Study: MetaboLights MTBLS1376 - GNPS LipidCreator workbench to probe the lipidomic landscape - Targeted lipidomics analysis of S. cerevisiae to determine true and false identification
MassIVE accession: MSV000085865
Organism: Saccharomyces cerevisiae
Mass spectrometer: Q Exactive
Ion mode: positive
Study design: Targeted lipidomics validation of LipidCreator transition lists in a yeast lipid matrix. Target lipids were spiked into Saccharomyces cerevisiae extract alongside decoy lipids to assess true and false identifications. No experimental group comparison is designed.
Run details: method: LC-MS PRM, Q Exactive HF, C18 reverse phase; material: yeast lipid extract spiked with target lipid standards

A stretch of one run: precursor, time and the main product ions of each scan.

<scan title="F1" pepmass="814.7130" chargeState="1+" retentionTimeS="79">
<productMz>57.0529 164.8375 225.0089 308.9189 309.8385 324.9066 329.7007 398.6940 422.8827 478.0985 551.2178 598.1832 688.7303 726.2492</productMz>
<y>24.13 22.09 22.22 21.85 21.08 21.52 21.69 26.07 100.00 23.39 24.45 26.27 22.88 25.83</y>
</scan>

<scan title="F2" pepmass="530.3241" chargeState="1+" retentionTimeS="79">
<productMz>55.0700 205.8279 211.9369 211.9473 211.9622 211.9729 211.9829 211.9919 212.0010 212.0110 212.7823 351.8362 359.2074 525.4600</productMz>
<y>5.06 5.43 14.15 100.00 40.31 36.06 37.79 35.01 20.74 6.06 4.75 5.33 6.46 5.01</y>
</scan>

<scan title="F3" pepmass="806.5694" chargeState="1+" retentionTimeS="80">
<productMz>105.0618 105.1124 111.0727 120.9669 174.1756 189.2363 210.1325 218.9433 223.0753 224.0600 228.1382 266.2111 316.9199 712.9549</productMz>
<y>5.67 6.49 6.07 11.31 5.95 5.76 5.86 100.00 6.42 6.49 6.26 6.09 6.70 24.56</y>
</scan>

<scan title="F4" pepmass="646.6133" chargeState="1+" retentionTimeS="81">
<productMz>88.1061 123.9588 165.8384 170.0906 211.9180 211.9404 211.9555 211.9664 211.9763 211.9852 211.9943 212.0033 326.1454</productMz>
<y>5.78 5.48 5.06 5.94 8.54 100.00 77.25 37.57 35.18 41.41 31.96 7.90 6.62</y>
</scan>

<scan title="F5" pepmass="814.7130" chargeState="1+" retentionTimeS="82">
<productMz>74.0624 107.8863 128.1069 168.9624 173.9108 274.0475 335.1760 422.8816 469.5055 494.8159 587.8671 600.0621 750.5627</productMz>
<y>21.23 19.80 19.35 18.77 19.82 20.51 21.48 100.00 20.96 22.55 23.11 23.88 27.20</y>
</scan>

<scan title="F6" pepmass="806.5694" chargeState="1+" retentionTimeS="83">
<productMz>56.0758 93.8682 120.9663 153.1011 218.9429 253.9725 316.9211 378.6943 390.0656 618.7497 630.8633 712.7271</productMz>
<y>5.04 5.06 10.21 6.21 100.00 6.30 6.59 5.52 5.37 6.31 5.59 11.21</y>
</scan>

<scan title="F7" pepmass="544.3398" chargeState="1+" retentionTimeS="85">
<productMz>211.8029 211.8158 250.1716 254.9116 385.0037 544.3443</productMz>
<y>100.00 27.05 4.06 4.66 4.17 5.70</y>
</scan>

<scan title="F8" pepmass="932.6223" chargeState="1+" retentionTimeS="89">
<productMz>78.1061 204.8433 211.9479 211.9543 211.9776 211.9897 212.1196 259.1253 274.7454 326.1213 359.7185</productMz>
<y>6.68 6.10 25.44 24.82 91.02 100.00 5.89 5.92 5.53 5.72 5.59</y>
</scan>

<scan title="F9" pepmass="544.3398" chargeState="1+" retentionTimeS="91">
<productMz>211.7956 211.8081</productMz>
<y>20.28 100.00</y>
</scan>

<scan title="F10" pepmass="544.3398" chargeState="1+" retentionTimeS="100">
<productMz>54.0576 55.9716 67.9218 120.9853 153.0351 184.0735 211.7962 211.8092 307.0958 368.2804 517.4759</productMz>
<y>4.96 5.33 6.82 5.56 6.25 6.09 73.83 100.00 7.09 6.41 6.19</y>
</scan>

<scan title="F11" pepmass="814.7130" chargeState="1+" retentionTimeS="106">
<productMz>76.0865 80.0398 107.9711 128.1638 161.9127 179.1110 224.1596</productMz>
<y>99.71 91.02 92.82 99.46 100.00 94.68 98.83</y>
</scan>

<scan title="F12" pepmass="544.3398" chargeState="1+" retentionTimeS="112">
<productMz>211.7921 211.8046 517.8284</productMz>
<y>21.63 100.00 4.11</y>
</scan>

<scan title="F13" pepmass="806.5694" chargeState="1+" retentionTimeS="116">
<productMz>211.9763 218.9430 290.7515 355.7247 610.7513</productMz>
<y>100.00 15.31 4.06 4.00 4.09</y>
</scan>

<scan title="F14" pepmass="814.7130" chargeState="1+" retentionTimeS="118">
<productMz>81.0708 98.1002 116.9824 124.0076 137.1513 207.9038 349.0016 355.0742 365.8345 547.1429 577.7206 751.3904</productMz>
<y>100.00 88.96 78.66 78.37 71.00 93.51 81.25 79.83 75.10 80.86 84.08 81.98</y>
</scan>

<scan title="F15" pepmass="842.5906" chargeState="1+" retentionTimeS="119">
<productMz>76.0326 116.9133 130.9228 211.9728 211.9857 400.1108 433.9416 473.4829 542.9344 580.0834</productMz>
<y>6.28 5.77 5.50 100.00 70.31 6.37 6.79 7.07 6.51 6.60</y>
</scan>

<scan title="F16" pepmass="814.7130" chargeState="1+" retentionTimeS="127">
<productMz>63.0104 107.8548 211.9357 308.7163 406.3354 422.8823 440.4769 525.8472</productMz>
<y>93.41 91.94 100.00 97.80 87.60 97.36 86.57 90.38</y>
</scan>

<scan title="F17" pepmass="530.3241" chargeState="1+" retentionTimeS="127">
<productMz>105.9794 106.9266 164.9350 211.9769 328.2776 359.2063 423.8978 434.7387 485.3465</productMz>
<y>4.09 4.01 4.16 100.00 4.46 17.53 4.09 4.12 6.90</y>
</scan>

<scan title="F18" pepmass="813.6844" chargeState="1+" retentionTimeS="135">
<productMz>66.0095 94.9707 99.8545 118.9174 136.1499 211.9695 211.9822 344.3219 660.5509 678.9144</productMz>
<y>6.16 6.32 5.50 5.95 5.60 71.48 100.00 6.95 6.09 6.84</y>
</scan>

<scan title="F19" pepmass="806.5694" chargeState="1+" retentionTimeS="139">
<productMz>61.9746 119.1546 125.0104 191.9589 211.9735 211.9861 218.9428 331.3715 406.0774 438.1250 537.6584 714.6187 745.8401</productMz>
<y>4.30 5.45 4.49 4.52 100.00 23.00 28.78 4.36 4.22 4.29 4.79 5.02 4.54</y>
</scan>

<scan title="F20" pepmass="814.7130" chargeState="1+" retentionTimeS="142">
<productMz>78.1108 101.8712 236.2054 249.8149 310.0403 373.9870 400.3965 420.4601 487.3933 783.5256</productMz>
<y>83.06 70.80 100.00 87.35 78.91 85.55 94.82 96.34 94.63 89.01</y>
</scan>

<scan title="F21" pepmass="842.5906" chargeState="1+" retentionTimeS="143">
<productMz>66.0273 211.9660 211.9786 217.2219 235.7978 518.4685</productMz>
<y>4.55 18.92 100.00 4.21 4.11 4.30</y>
</scan>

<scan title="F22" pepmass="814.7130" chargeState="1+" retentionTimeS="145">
<productMz>114.9888 122.9841 137.9379 188.0907 206.0530 422.8810 473.3229 521.3691 639.7948 676.5803</productMz>
<y>66.85 73.97 71.63 87.01 70.80 100.00 82.23 79.30 75.93 70.36</y>
</scan>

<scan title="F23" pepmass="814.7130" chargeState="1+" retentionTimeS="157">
<productMz>68.9915 211.9193 211.9451 211.9724 211.9833 294.3553 391.4253 422.8785 429.9057 516.9631 536.3746 637.4885</productMz>
<y>4.08 4.93 16.77 100.00 26.05 4.21 4.37 4.08 4.24 4.36 4.06 4.50</y>
</scan>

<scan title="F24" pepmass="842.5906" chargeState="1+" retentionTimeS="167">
<productMz>122.9748 153.0197 211.9698 211.9827 244.0454 660.3671</productMz>
<y>4.09 4.56 100.00 23.43 4.47 4.86</y>
</scan>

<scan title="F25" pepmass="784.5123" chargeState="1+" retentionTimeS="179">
<productMz>61.0314 83.0904 211.9606 211.9728 392.8210 782.2193</productMz>
<y>4.06 4.49 14.89 100.00 18.24 4.43</y>
</scan>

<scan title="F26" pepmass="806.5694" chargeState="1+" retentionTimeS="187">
<productMz>60.9208 170.8557 211.9664 211.9793 218.9431 262.7364 414.8034 512.7790 602.2192 648.5207</productMz>
<y>5.50 6.05 100.00 46.36 11.80 5.77 11.46 6.54 6.34 5.74</y>
</scan>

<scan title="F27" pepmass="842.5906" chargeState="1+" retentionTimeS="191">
<productMz>66.0597 66.0823 104.8800 211.9616 211.9745 223.8431 259.8075</productMz>
<y>6.06 5.59 5.05 51.71 100.00 4.80 5.16</y>
</scan>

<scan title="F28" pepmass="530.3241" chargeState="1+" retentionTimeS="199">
<productMz>54.9393 104.0517 110.1500 133.0860 192.0030 211.9675 211.9804 216.8866 359.2068 459.2495 469.2666 485.3461 495.4411 498.5994</productMz>
<y>5.13 5.59 5.82 6.37 6.07 100.00 64.75 5.39 26.03 39.23 6.17 8.25 8.69 6.68</y>
</scan>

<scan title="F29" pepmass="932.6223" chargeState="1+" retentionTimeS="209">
<productMz>85.8906 89.9593 136.8414 183.9140 211.9090 211.9415 211.9667 211.9781 277.7846 305.8183 379.1073 540.7755 638.7457 899.1472</productMz>
<y>4.34 4.88 4.67 4.13 5.10 17.85 100.00 23.41 4.32 4.50 4.28 5.72 5.37 4.35</y>
</scan>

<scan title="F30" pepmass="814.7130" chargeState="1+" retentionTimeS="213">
<productMz>71.0288 153.8423 168.2043 271.9934 278.7485 388.7914 581.5031 662.9855</productMz>
<y>86.08 77.78 84.81 100.00 93.65 88.57 86.33 87.11</y>
</scan>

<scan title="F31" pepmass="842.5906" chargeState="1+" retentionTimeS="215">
<productMz>66.0730 68.9300 68.9445 211.9151 211.9362 211.9630 211.9752 655.5918 762.0045 776.6826</productMz>
<y>5.65 5.50 4.52 6.38 30.27 100.00 75.15 5.95 5.78 6.13</y>
</scan>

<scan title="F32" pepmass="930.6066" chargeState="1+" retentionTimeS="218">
<productMz>112.9177 188.1872 192.1402 211.9199 211.9461 211.9633 211.9752 459.5352 535.9952 660.1895 767.7908 867.1191 891.9172</productMz>
<y>4.92 4.47 5.00 23.68 33.35 100.00 54.49 4.73 5.18 5.56 5.45 5.25 5.43</y>
</scan>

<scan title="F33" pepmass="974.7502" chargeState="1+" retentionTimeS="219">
<productMz>176.8878 208.8363 211.9114 211.9364 211.9592 211.9710 337.8346 461.2866 484.7807 542.9470 575.9505 674.6021 802.9553 895.7308</productMz>
<y>5.47 6.58 10.27 43.04 74.17 100.00 5.93 5.35 7.42 5.40 5.88 5.58 6.17 5.52</y>
</scan>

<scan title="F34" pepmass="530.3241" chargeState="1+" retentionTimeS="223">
<productMz>68.9262 72.0812 133.9715 208.2502 211.9177 211.9381 211.9625 211.9742 211.9867 221.2329 359.2064 396.9257 485.3440 513.3167</productMz>
<y>5.59 22.86 6.03 5.96 11.69 45.68 84.38 100.00 19.79 5.76 11.08 5.89 8.03 5.84</y>
</scan>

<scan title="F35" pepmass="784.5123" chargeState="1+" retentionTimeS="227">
<productMz>65.9474 68.9504 74.8835 211.9133 211.9323 211.9521 211.9644 211.9754 211.9883 392.8212 484.9952 544.3388 552.6851</productMz>
<y>6.10 4.99 7.50 19.64 70.46 41.67 100.00 62.40 18.98 49.46 5.81 6.48 7.28</y>
</scan>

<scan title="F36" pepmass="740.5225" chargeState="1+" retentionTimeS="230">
<productMz>54.9497 61.0470 69.9870 184.0731 211.9137 211.9325 211.9498 211.9628 211.9731 211.9837 233.0667 334.6779 544.3333 632.3783</productMz>
<y>6.56 7.89 7.14 42.46 29.54 100.00 38.04 94.58 70.31 16.49 7.55 7.93 9.89 7.00</y>
</scan>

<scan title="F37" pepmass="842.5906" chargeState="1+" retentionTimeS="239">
<productMz>68.9151 99.0228 211.8978 211.9229 211.9439 211.9623 211.9739 245.1137 484.7996 496.1963 772.9659 783.7569 787.0678 817.8381</productMz>
<y>6.39 5.40 7.23 38.82 37.04 100.00 69.48 5.39 6.10 6.35 5.82 5.96 5.39 5.76</y>
</scan>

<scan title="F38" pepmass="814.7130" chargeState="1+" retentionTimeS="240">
<productMz>63.0518 75.9291 209.7872 240.2090 294.1418 314.0630 396.3263 446.4836 482.4608 506.6720 635.1901 785.6094</productMz>
<y>76.51 85.50 83.15 74.46 75.49 81.15 100.00 82.42 86.08 81.05 93.31 85.94</y>
</scan>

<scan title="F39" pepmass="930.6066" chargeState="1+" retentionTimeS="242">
<productMz>71.0117 91.0494 115.9073 160.1225 181.0412 187.0807 211.9161 211.9402 211.9611 211.9729 297.1689 418.7443 703.6405 918.9611</productMz>
<y>6.55 5.48 6.13 5.98 5.28 6.46 26.39 43.90 95.31 100.00 5.94 5.99 5.97 7.92</y>
</scan>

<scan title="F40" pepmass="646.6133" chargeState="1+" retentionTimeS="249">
<productMz>66.0730 68.9386 143.8814 177.8170 184.0733 211.9098 211.9309 211.9605 211.9728 404.2389 453.6732 467.3130 491.4999 539.6288</productMz>
<y>4.27 4.19 4.42 4.53 100.00 4.71 27.64 76.61 67.48 5.13 4.84 4.49 4.54 4.36</y>
</scan>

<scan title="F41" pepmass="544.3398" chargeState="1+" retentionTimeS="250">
<productMz>62.9802 86.0971 104.1073 181.0310 184.0731 211.7843 211.7973 339.1477 371.6829 485.2632 485.2992 508.5151 544.3369</productMz>
<y>4.65 6.12 90.19 4.10 4.67 100.00 19.07 4.50 5.17 95.21 5.78 4.65 78.91</y>
</scan>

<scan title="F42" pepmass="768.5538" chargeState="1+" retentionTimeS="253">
<productMz>60.0605 65.9467 81.0199 184.0732 295.8690 324.8030 356.8679 376.8488 394.8583 398.6617 474.8253 598.3618 712.9521 743.3917</productMz>
<y>7.07 6.84 6.38 8.36 8.24 6.70 6.98 100.00 27.64 7.71 76.66 7.19 26.37 7.51</y>
</scan>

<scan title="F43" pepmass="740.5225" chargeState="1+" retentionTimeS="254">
<productMz>61.0166 65.9939 211.9702 305.1865 370.9761 403.8839 463.5400</productMz>
<y>4.17 4.84 100.00 4.36 4.10 4.04 4.03</y>
</scan>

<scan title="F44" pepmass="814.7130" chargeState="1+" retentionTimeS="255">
<productMz>145.8526 154.8460 179.8152 279.9499 307.2063 740.7362</productMz>
<y>70.17 79.25 81.98 82.57 100.00 83.84</y>
</scan>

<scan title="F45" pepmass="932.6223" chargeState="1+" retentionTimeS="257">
<productMz>145.0276 211.9621 211.9746 262.2160 323.3499 402.1414 408.9773 460.4035 540.7703 618.0837 638.7465</productMz>
<y>4.79 100.00 18.86 4.03 4.35 4.21 4.49 4.61 18.27 5.26 7.07</y>
</scan>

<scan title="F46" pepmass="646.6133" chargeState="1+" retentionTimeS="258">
<productMz>80.9349 117.9454 130.9286 138.0849 184.0733 246.8640 413.8204 426.8174 453.1786 463.9631</productMz>
<y>5.86 4.96 4.71 4.84 100.00 4.94 5.25 4.90 5.50 4.95</y>
</scan>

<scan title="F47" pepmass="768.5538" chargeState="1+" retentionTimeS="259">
<productMz>71.0534 81.1065 81.1103 184.0728 212.9172 376.8490 394.8587 436.5336 474.8250 679.6650 712.9486</productMz>
<y>7.29 5.70 7.16 22.49 5.68 100.00 22.13 5.44 71.09 7.53 22.38</y>
</scan>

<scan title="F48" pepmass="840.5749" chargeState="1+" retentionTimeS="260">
<productMz>74.9280 211.9630 211.9759 295.2463 418.4052 432.4847 679.7187 705.1345 761.0173</productMz>
<y>4.66 100.00 23.24 4.25 4.84 4.31 4.21 4.17 4.43</y>
</scan>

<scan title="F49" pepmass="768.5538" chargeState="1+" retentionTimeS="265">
<productMz>55.9961 60.8976 84.9519 100.1145 211.9612 211.9741 349.9827 376.8492 394.8587 428.6512 474.8250 484.9398 603.7415</productMz>
<y>5.26 6.96 6.42 6.27 67.63 100.00 6.08 80.22 11.54 6.36 74.27 6.62 5.76</y>
</scan>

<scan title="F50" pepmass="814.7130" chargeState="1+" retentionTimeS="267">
<productMz>240.1882 444.3635 586.9992 636.8441 688.3016 797.9537</productMz>
<y>85.64 76.32 100.00 93.21 92.19 94.92</y>
</scan>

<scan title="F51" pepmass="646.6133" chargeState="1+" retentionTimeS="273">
<productMz>66.0828 184.0732 211.9582 211.9712 242.1029 249.7683 482.8161 626.7258</productMz>
<y>4.21 100.00 66.41 32.93 4.04 4.51 4.32 4.07</y>
</scan>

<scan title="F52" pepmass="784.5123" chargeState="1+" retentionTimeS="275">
<productMz>89.9366 152.9848 197.1339 210.9169 211.9551 211.9679 310.7536 315.2827 392.8218 428.0519 432.1704 470.2127</productMz>
<y>4.31 4.54 4.15 4.44 30.57 100.00 4.70 5.18 44.43 4.46 4.67 5.22</y>
</scan>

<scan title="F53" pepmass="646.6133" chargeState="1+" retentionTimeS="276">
<productMz>88.8815 117.9157 151.8983 162.8504 184.0732 356.3868 404.0815 444.9766 475.9111</productMz>
<y>6.21 6.81 4.92 5.55 100.00 5.16 6.16 7.01 5.65</y>
</scan>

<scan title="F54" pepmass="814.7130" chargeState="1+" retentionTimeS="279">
<productMz>60.0694 70.9444 122.0509 154.8530 249.7392 537.9034 708.0095</productMz>
<y>82.08 93.60 82.37 100.00 85.60 93.07 96.68</y>
</scan>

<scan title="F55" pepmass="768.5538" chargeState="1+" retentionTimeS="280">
<productMz>153.1156 211.0867 271.9218 376.8487 394.8585 474.8248 545.8908 598.6241 656.0302 707.1736 712.7664</productMz>
<y>6.21 6.13 6.96 100.00 13.42 67.68 6.62 6.87 5.40 6.58 25.93</y>
</scan>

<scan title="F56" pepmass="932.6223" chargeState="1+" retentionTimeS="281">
<productMz>65.9630 211.9647 540.7717 638.7462</productMz>
<y>4.60 100.00 13.49 14.23</y>
</scan>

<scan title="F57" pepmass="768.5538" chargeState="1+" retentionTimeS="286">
<productMz>139.0788 230.0860 253.2218 330.9929 376.8478 388.8319 394.8589 404.7187 474.8257 712.9496 713.0099</productMz>
<y>5.82 6.70 6.30 7.76 98.10 7.04 14.58 6.44 100.00 23.90 6.99</y>
</scan>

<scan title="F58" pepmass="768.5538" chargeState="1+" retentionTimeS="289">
<productMz>60.9047 211.9642 376.8488 394.8570 474.8253 663.2056</productMz>
<y>4.34 100.00 46.41 5.58 49.07 4.11</y>
</scan>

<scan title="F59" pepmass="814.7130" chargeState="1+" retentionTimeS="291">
<productMz>73.8784 144.1739 290.7141 374.2489 446.0975 453.3465 467.4690 494.5655 520.9668 522.4711 794.7906</productMz>
<y>90.62 83.69 90.19 81.98 100.00 96.78 83.50 86.13 87.21 85.35 82.18</y>
</scan>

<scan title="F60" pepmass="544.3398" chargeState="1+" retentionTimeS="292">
<productMz>104.1074 200.1747 211.7780 211.7907 415.8500 440.8101</productMz>
<y>5.84 4.86 33.23 100.00 5.33 4.10</y>
</scan>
